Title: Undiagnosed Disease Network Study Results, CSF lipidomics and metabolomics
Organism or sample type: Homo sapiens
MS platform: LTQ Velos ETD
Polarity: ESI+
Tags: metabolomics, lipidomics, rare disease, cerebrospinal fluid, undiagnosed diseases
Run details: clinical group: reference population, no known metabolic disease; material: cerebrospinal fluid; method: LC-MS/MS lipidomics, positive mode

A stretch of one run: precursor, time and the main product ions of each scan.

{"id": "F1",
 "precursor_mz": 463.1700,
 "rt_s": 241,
 "peaks": {"275.009": 138,"351.041": 190,"407.104": 999,"463.169": 467}}

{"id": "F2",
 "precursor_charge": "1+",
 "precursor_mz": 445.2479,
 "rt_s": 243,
 "peaks": {"385.210": 48,"427.345": 450,"428.344": 999,"429.247": 108}}

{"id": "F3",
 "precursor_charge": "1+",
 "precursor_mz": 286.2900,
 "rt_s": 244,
 "peaks": {"104.053": 138,"128.070": 138,"146.076": 69,"147.106": 999,"201.024": 40}}

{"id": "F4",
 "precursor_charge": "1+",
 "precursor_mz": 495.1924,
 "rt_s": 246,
 "peaks": {"369.182": 132,"439.120": 999}}

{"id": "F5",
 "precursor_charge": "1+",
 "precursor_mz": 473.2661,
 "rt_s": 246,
 "peaks": {"97.974": 51,"101.911": 51,"102.068": 77,"102.092": 78,"104.865": 57,"113.059": 69,"119.086": 78,"121.065": 193,"123.042": 75,"124.079": 60,"133.087": 514,"140.943": 59,"147.081": 62,"165.092": 136,"177.112": 183,"247.207": 137,"291.234": 97,"409.177": 999}}

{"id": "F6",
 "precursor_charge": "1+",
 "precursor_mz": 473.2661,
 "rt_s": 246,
 "peaks": {"425.418": 275,"455.306": 93,"467.465": 999}}

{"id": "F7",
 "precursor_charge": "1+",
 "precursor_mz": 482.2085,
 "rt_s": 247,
 "peaks": {"422.219": 41,"440.240": 121,"464.548": 137,"465.225": 999}}

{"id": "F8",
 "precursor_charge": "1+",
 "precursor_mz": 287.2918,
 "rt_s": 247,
 "peaks": {"104.071": 92,"128.082": 72,"147.099": 999,"148.103": 75,"287.292": 887}}

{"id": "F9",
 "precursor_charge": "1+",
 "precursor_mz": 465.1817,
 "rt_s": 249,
 "peaks": {"331.176": 42,"387.188": 646,"409.136": 384,"433.131": 999,"465.183": 43}}

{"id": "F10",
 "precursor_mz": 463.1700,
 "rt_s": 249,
 "peaks": {"275.009": 127,"351.041": 202,"407.104": 999,"463.167": 299}}

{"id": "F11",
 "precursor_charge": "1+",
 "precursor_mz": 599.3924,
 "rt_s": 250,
 "peaks": {"102.092": 368,"123.117": 71,"128.108": 27,"166.160": 20,"184.170": 123,"202.108": 34,"216.124": 480,"242.140": 20,"298.203": 167,"302.197": 103,"385.272": 184,"416.230": 64,"467.350": 37,"499.304": 43,"599.393": 999}}

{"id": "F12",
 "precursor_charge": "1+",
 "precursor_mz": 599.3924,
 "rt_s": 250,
 "peaks": {"159.063": 57,"166.091": 47,"184.153": 231,"216.121": 873,"298.172": 999,"302.197": 381,"385.248": 653,"416.230": 427,"467.346": 837,"499.304": 229,"538.415": 50,"546.997": 41,"581.365": 40}}

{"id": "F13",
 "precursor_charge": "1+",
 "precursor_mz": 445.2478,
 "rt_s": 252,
 "peaks": {"239.212": 131,"252.005": 88,"255.092": 93,"302.320": 89,"313.221": 130,"341.104": 112,"357.201": 129,"383.274": 91,"387.214": 137,"397.452": 123,"401.002": 134,"409.200": 125,"410.288": 115,"416.730": 94,"427.275": 922,"428.240": 726,"429.073": 999,"436.748": 93}}

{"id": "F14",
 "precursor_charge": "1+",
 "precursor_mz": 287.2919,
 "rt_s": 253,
 "peaks": {"104.076": 79,"128.128": 64,"147.092": 999,"227.199": 70,"245.268": 49,"259.220": 78,"269.172": 335}}

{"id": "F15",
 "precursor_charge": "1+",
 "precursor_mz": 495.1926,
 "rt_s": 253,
 "peaks": {"127.016": 77,"179.048": 81,"181.027": 233,"195.043": 320,"209.058": 59,"227.048": 46,"283.111": 145,"313.121": 438,"369.185": 786,"383.067": 56,"439.130": 999,"495.193": 756}}

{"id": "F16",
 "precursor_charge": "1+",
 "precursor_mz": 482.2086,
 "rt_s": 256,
 "peaks": {"381.270": 40,"440.162": 193,"464.416": 113,"465.224": 999}}

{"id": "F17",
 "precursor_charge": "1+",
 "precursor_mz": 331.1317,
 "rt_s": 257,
 "peaks": {"83.076": 87,"101.093": 42,"175.040": 675,"181.130": 69,"227.063": 104,"231.049": 413,"275.055": 999,"313.217": 96}}

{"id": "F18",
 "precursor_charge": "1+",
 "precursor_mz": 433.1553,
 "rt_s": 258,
 "peaks": {"321.021": 162,"377.062": 999,"388.160": 44,"396.276": 89,"414.305": 81,"415.255": 55}}

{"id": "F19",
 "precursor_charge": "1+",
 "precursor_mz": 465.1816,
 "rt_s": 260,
 "peaks": {"331.162": 42,"387.201": 654,"408.171": 42,"409.155": 299,"433.169": 999}}

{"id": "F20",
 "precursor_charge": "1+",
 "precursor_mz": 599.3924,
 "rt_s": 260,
 "peaks": {"159.051": 41,"166.161": 48,"184.148": 166,"216.110": 620,"298.189": 999,"302.196": 288,"385.254": 714,"416.242": 420,"467.348": 623,"499.271": 142,"538.452": 48}}

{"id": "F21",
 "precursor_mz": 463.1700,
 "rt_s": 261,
 "peaks": {"275.009": 84,"351.041": 172,"407.104": 999,"463.167": 260}}

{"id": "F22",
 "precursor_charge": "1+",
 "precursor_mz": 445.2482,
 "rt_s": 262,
 "peaks": {"183.191": 96,"216.174": 145,"235.235": 118,"254.970": 87,"307.347": 87,"357.335": 200,"373.227": 90,"385.475": 191,"387.325": 209,"397.182": 95,"404.030": 182,"404.751": 124,"409.239": 196,"410.316": 123,"426.421": 311,"427.445": 864,"429.258": 999,"436.304": 153}}

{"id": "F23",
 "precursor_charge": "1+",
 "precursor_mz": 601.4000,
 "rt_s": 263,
 "peaks": {"102.092": 349,"103.095": 75,"123.117": 84,"184.170": 99,"185.174": 48,"216.124": 302,"217.128": 174,"218.129": 56,"298.203": 83,"299.206": 102,"300.208": 48,"302.198": 46,"303.201": 45,"385.272": 62,"386.275": 112,"387.278": 79,"417.233": 51,"601.399": 999}}

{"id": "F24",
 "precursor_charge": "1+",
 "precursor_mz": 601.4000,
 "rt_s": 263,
 "peaks": {"184.183": 192,"216.135": 425,"217.152": 245,"298.190": 583,"299.211": 674,"300.220": 207,"302.203": 157,"303.190": 163,"385.289": 256,"386.308": 464,"387.286": 202,"417.236": 269,"418.266": 143,"468.391": 479,"469.374": 239,"500.325": 212,"501.335": 136,"601.404": 999}}

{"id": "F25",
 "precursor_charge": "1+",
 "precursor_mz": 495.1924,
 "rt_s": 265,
 "peaks": {"369.178": 133,"439.072": 999,"439.788": 42}}

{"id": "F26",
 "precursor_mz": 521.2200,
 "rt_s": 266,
 "peaks": {"281.167": 101,"303.240": 119,"307.202": 134,"391.190": 92,"401.348": 90,"444.412": 163,"461.274": 424,"462.257": 110,"463.259": 149,"465.235": 102,"477.178": 141,"485.281": 278,"489.033": 120,"491.118": 125,"503.237": 999,"504.387": 711,"515.496": 275,"516.150": 115}}

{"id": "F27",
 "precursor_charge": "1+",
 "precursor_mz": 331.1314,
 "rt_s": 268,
 "peaks": {"83.075": 52,"101.140": 22,"175.046": 319,"181.109": 32,"227.083": 39,"231.074": 221,"275.082": 467,"313.182": 31,"331.133": 999}}

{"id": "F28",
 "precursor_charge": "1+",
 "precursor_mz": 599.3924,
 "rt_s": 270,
 "peaks": {"166.203": 42,"184.156": 547,"216.101": 329,"298.203": 999,"302.221": 141,"385.290": 260,"467.371": 181,"499.307": 387}}

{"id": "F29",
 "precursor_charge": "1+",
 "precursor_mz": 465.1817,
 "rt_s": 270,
 "peaks": {"387.211": 651,"409.121": 220,"433.189": 999}}

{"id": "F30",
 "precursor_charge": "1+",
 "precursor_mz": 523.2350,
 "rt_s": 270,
 "peaks": {"407.237": 45,"452.860": 53,"463.193": 163,"465.182": 999,"466.114": 41,"485.195": 41,"505.198": 128,"517.924": 70}}

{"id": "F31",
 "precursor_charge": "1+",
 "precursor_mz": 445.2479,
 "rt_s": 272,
 "peaks": {"125.103": 80,"166.079": 94,"189.122": 136,"199.221": 202,"313.350": 253,"319.291": 185,"327.850": 267,"331.175": 190,"347.183": 137,"357.400": 181,"359.113": 80,"400.065": 85,"409.317": 221,"412.104": 190,"413.194": 268,"427.372": 999,"428.168": 220,"429.253": 441}}

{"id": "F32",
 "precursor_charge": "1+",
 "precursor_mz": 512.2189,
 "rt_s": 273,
 "peaks": {"341.190": 44,"456.234": 60,"467.303": 92,"494.244": 152,"495.265": 999,"503.520": 46,"506.213": 80}}

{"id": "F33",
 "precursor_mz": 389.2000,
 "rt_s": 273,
 "peaks": {"332.135": 289,"333.138": 999,"389.200": 340}}

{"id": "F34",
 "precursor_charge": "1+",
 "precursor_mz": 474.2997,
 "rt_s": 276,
 "peaks": {"123.141": 46,"281.245": 43,"297.239": 44,"329.110": 94,"371.076": 54,"384.770": 47,"387.251": 999,"397.309": 98,"414.266": 64,"415.063": 40,"429.440": 59,"438.340": 70,"439.200": 254,"455.488": 123,"457.256": 677,"467.979": 488,"474.295": 410}}

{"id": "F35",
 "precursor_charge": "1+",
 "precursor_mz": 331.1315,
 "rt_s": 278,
 "peaks": {"83.087": 92,"101.100": 53,"175.012": 724,"181.089": 89,"227.080": 92,"231.068": 496,"275.084": 999,"313.318": 66}}

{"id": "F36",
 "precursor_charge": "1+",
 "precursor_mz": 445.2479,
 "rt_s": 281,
 "peaks": {"155.000": 241,"183.028": 358,"211.190": 305,"221.115": 481,"255.066": 421,"256.226": 286,"259.080": 321,"333.258": 327,"341.423": 464,"355.318": 472,"385.177": 265,"400.326": 253,"403.354": 373,"409.184": 269,"416.105": 307,"427.028": 907,"428.206": 999,"429.141": 639}}

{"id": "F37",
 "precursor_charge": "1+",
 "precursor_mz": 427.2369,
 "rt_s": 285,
 "peaks": {"183.038": 77,"185.126": 196,"203.239": 86,"209.105": 83,"269.150": 299,"295.158": 145,"297.251": 185,"315.219": 417,"334.319": 238,"339.235": 141,"353.208": 132,"367.114": 374,"369.225": 191,"381.320": 120,"383.212": 90,"391.235": 128,"409.218": 999,"410.291": 286}}

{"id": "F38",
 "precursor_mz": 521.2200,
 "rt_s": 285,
 "peaks": {"103.039": 64,"133.087": 87,"157.022": 41,"204.185": 64,"218.890": 38,"234.098": 72,"303.167": 461,"314.743": 42,"323.663": 47,"371.164": 155,"393.953": 43,"464.171": 153,"465.172": 84,"478.577": 42,"521.221": 999}}

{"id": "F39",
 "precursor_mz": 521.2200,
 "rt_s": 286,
 "peaks": {"303.064": 297,"428.804": 140,"433.331": 111,"444.385": 227,"447.280": 88,"461.211": 332,"463.303": 212,"464.187": 100,"465.198": 123,"469.281": 151,"473.548": 129,"477.117": 98,"485.175": 109,"502.349": 116,"503.257": 603,"504.291": 473,"515.406": 999,"516.122": 100}}

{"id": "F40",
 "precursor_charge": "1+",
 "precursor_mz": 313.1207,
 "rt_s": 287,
 "peaks": {"83.088": 603,"175.003": 269,"227.037": 85,"231.077": 42,"239.124": 40,"257.069": 999,"267.182": 40,"271.229": 40,"295.059": 184}}

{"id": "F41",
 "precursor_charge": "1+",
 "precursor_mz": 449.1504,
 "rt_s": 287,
 "peaks": {"147.117": 41,"260.994": 308,"337.025": 519,"354.192": 57,"393.088": 999,"449.151": 424}}

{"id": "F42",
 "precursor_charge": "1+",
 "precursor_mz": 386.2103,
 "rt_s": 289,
 "peaks": {"326.235": 44,"340.210": 41,"341.264": 49,"351.173": 59,"354.330": 113,"355.194": 44,"368.400": 206,"369.146": 999}}

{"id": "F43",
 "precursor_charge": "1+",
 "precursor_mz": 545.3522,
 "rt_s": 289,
 "peaks": {"96.081": 895,"97.084": 284,"108.048": 198,"131.935": 185,"133.087": 359,"137.057": 255,"198.877": 219,"209.076": 179,"337.005": 272,"345.139": 370,"371.167": 277,"416.017": 272,"472.080": 999,"472.483": 186,"485.094": 377}}

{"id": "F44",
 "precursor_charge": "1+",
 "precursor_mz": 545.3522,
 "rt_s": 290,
 "peaks": {"387.053": 127,"415.190": 145,"423.384": 133,"478.411": 216,"485.263": 448,"487.204": 151,"488.219": 359,"489.147": 248,"495.536": 205,"500.696": 134,"503.273": 165,"509.577": 119,"510.453": 143,"513.279": 118,"526.714": 143,"527.364": 529,"528.317": 999,"539.612": 131}}

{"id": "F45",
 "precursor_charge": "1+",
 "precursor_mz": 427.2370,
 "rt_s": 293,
 "peaks": {"185.194": 271,"203.116": 147,"239.137": 156,"269.194": 333,"287.274": 137,"297.188": 341,"315.144": 738,"333.965": 547,"334.796": 177,"338.653": 141,"353.212": 161,"367.276": 464,"368.830": 188,"383.235": 155,"391.294": 202,"395.292": 157,"409.165": 999,"410.323": 438}}

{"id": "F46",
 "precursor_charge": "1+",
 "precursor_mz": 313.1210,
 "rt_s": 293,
 "peaks": {"83.083": 568,"175.022": 291,"183.126": 55,"225.225": 96,"227.128": 84,"253.060": 84,"255.203": 57,"257.053": 999,"267.303": 99,"271.216": 71,"277.241": 59,"281.213": 61,"283.136": 51,"285.247": 60,"294.368": 41,"295.170": 470}}

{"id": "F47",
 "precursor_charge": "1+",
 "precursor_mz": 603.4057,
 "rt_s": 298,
 "peaks": {"90.063": 71,"103.039": 83,"117.092": 103,"127.149": 42,"131.071": 60,"133.087": 999,"134.090": 178,"171.176": 44,"177.113": 256,"178.117": 70,"215.202": 45}}

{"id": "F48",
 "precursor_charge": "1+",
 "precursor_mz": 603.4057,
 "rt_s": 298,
 "peaks": {"536.796": 43,"545.341": 287,"585.424": 999,"586.387": 970}}

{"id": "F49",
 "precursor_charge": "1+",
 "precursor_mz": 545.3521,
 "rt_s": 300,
 "peaks": {"381.340": 104,"386.342": 90,"400.801": 174,"413.165": 95,"415.264": 147,"419.154": 120,"445.055": 106,"478.373": 761,"483.024": 114,"485.233": 340,"487.253": 310,"488.120": 676,"489.074": 999,"495.359": 190,"503.184": 102,"509.317": 237,"527.350": 560,"528.288": 262}}

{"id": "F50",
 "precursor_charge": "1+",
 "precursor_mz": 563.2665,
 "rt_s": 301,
 "peaks": {"462.795": 47,"503.230": 97,"505.291": 120,"506.443": 72,"507.187": 999,"527.017": 47,"545.435": 233,"546.297": 69}}

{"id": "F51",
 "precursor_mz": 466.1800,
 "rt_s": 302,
 "peaks": {"104.107": 521,"184.074": 999,"393.088": 124,"448.285": 162}}

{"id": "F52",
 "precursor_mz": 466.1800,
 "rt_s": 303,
 "peaks": {"104.079": 156,"184.037": 281,"448.301": 999,"449.122": 830}}

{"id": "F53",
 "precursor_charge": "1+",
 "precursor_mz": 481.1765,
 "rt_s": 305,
 "peaks": {"165.032": 67,"181.027": 89,"195.043": 386,"245.095": 89,"313.122": 92,"369.052": 118,"369.184": 114,"425.115": 999,"481.177": 364}}

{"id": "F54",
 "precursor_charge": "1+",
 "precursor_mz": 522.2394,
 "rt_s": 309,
 "peaks": {"421.045": 78,"422.227": 510,"422.877": 144,"449.142": 751,"462.351": 143,"463.225": 64,"464.379": 117,"466.347": 120,"467.260": 72,"476.381": 195,"486.379": 70,"487.397": 67,"503.594": 83,"504.374": 417,"505.254": 516,"513.880": 999,"514.518": 285,"516.388": 85}}

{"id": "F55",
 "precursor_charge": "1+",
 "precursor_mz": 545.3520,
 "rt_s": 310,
 "peaks": {"419.251": 54,"459.166": 40,"478.381": 784,"479.222": 99,"489.233": 50,"503.440": 54,"527.392": 128,"536.473": 999}}

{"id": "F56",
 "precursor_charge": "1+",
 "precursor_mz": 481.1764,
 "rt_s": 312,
 "peaks": {"165.032": 56,"181.027": 125,"189.032": 57,"195.043": 336,"245.095": 161,"313.121": 77,"369.052": 110,"369.184": 88,"425.114": 999,"481.177": 334}}

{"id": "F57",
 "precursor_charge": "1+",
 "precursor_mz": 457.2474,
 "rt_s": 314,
 "peaks": {"156.139": 357,"157.142": 57,"189.032": 43,"213.009": 999,"401.033": 60,"457.245": 95}}

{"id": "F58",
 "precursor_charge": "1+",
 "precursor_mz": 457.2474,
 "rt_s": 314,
 "peaks": {"123.059": 152,"156.119": 706,"212.965": 999,"267.155": 147,"325.194": 213,"327.230": 160,"369.194": 309,"390.236": 715,"397.221": 369,"398.236": 145,"399.318": 313,"400.132": 165,"401.022": 745,"411.291": 126,"413.400": 170,"421.172": 233,"439.268": 820,"440.286": 278}}

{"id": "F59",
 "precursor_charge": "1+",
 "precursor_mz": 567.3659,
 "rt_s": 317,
 "peaks": {"284.182": 139,"485.312": 999,"509.304": 308}}

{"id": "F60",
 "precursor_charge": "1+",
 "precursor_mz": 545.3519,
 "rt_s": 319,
 "peaks": {"245.051": 159,"342.420": 106,"355.172": 85,"382.269": 198,"413.274": 150,"419.323": 253,"443.337": 81,"469.296": 103,"478.449": 999,"485.136": 100,"489.187": 338,"490.174": 87,"506.894": 129,"510.511": 119,"513.388": 106,"527.107": 357,"528.330": 208,"536.871": 369}}

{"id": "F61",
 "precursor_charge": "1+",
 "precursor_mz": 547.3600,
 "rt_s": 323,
 "peaks": {"243.020": 60,"379.107": 73,"415.257": 53,"417.202": 81,"459.049": 104,"470.350": 54,"473.374": 55,"487.242": 513,"488.318": 137,"489.307": 144,"503.366": 89,"511.658": 66,"517.437": 67,"529.250": 999,"530.424": 649,"538.098": 156,"538.982": 83,"541.224": 294}}

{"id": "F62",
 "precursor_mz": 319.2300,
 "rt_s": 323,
 "peaks": {"233.228": 62,"261.258": 99,"263.080": 999,"273.245": 52,"301.234": 441}}

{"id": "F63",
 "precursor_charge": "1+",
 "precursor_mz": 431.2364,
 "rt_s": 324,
 "peaks": {"263.048": 80,"319.110": 518,"375.174": 999}}

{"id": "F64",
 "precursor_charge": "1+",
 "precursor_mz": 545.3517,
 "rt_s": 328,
 "peaks": {"209.088": 115,"273.120": 151,"279.247": 89,"327.174": 79,"341.243": 230,"419.272": 177,"433.344": 90,"445.779": 80,"446.436": 251,"454.285": 145,"459.394": 120,"485.193": 149,"494.387": 84,"499.543": 107,"509.293": 129,"510.586": 79,"527.111": 315,"545.344": 999}}

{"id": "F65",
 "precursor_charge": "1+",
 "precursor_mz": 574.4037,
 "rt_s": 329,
 "peaks": {"480.863": 384,"481.553": 325,"487.280": 139,"497.416": 480,"498.357": 115,"512.022": 195,"514.164": 145,"515.081": 131,"516.390": 178,"521.391": 120,"530.325": 112,"539.367": 416,"555.454": 169,"556.532": 940,"557.391": 999,"565.185": 548,"565.990": 148,"568.005": 117}}

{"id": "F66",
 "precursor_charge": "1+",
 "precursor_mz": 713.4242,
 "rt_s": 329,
 "peaks": {"123.118": 108,"159.066": 50,"216.124": 999,"242.140": 54,"298.203": 208,"499.305": 185,"713.426": 326}}

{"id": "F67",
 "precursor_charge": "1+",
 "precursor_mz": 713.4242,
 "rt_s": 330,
 "peaks": {"159.048": 53,"216.093": 999,"298.138": 573,"416.198": 129,"499.284": 946,"538.381": 63,"581.330": 563}}

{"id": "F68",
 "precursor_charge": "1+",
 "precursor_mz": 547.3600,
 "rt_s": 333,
 "peaks": {"195.188": 59,"341.211": 58,"417.232": 75,"446.819": 84,"447.514": 72,"470.313": 115,"475.125": 96,"485.422": 61,"487.245": 776,"488.411": 268,"489.382": 105,"491.253": 96,"512.294": 66,"529.408": 999,"530.427": 737,"538.233": 728,"539.021": 131,"541.663": 83}}

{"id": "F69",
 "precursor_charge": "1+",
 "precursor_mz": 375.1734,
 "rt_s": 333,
 "peaks": {"263.048": 468,"319.111": 999,"375.174": 621}}

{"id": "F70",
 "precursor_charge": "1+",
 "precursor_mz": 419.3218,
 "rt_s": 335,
 "peaks": {"133.085": 41,"162.111": 225,"163.118": 461,"190.084": 64,"191.090": 883,"192.097": 999,"209.123": 651,"372.311": 47,"373.317": 79}}

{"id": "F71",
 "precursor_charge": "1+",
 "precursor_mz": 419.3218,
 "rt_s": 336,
 "peaks": {"163.143": 55,"191.137": 142,"192.133": 118,"208.240": 119,"209.105": 999,"372.359": 68,"373.349": 101,"400.374": 174,"401.337": 276}}

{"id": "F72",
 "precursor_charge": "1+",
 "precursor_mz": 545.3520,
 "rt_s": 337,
 "peaks": {"115.089": 166,"265.115": 113,"280.334": 218,"313.121": 163,"315.243": 259,"341.265": 230,"349.420": 219,"357.317": 334,"408.202": 290,"444.693": 227,"445.304": 262,"457.218": 170,"488.074": 118,"489.213": 372,"511.186": 158,"520.393": 154,"527.390": 999,"536.466": 378}}

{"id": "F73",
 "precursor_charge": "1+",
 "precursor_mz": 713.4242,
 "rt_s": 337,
 "peaks": {"216.090": 525,"298.164": 999,"416.222": 80,"499.329": 972,"581.396": 319}}

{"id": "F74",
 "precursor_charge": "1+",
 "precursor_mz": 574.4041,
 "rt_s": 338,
 "peaks": {"352.018": 88,"381.381": 76,"400.945": 49,"422.767": 61,"433.890": 80,"454.443": 42,"497.283": 113,"502.825": 196,"512.522": 62,"513.545": 43,"520.579": 471,"524.798": 999,"539.301": 69,"555.546": 48,"556.454": 517,"557.462": 383,"565.986": 178,"570.365": 92}}
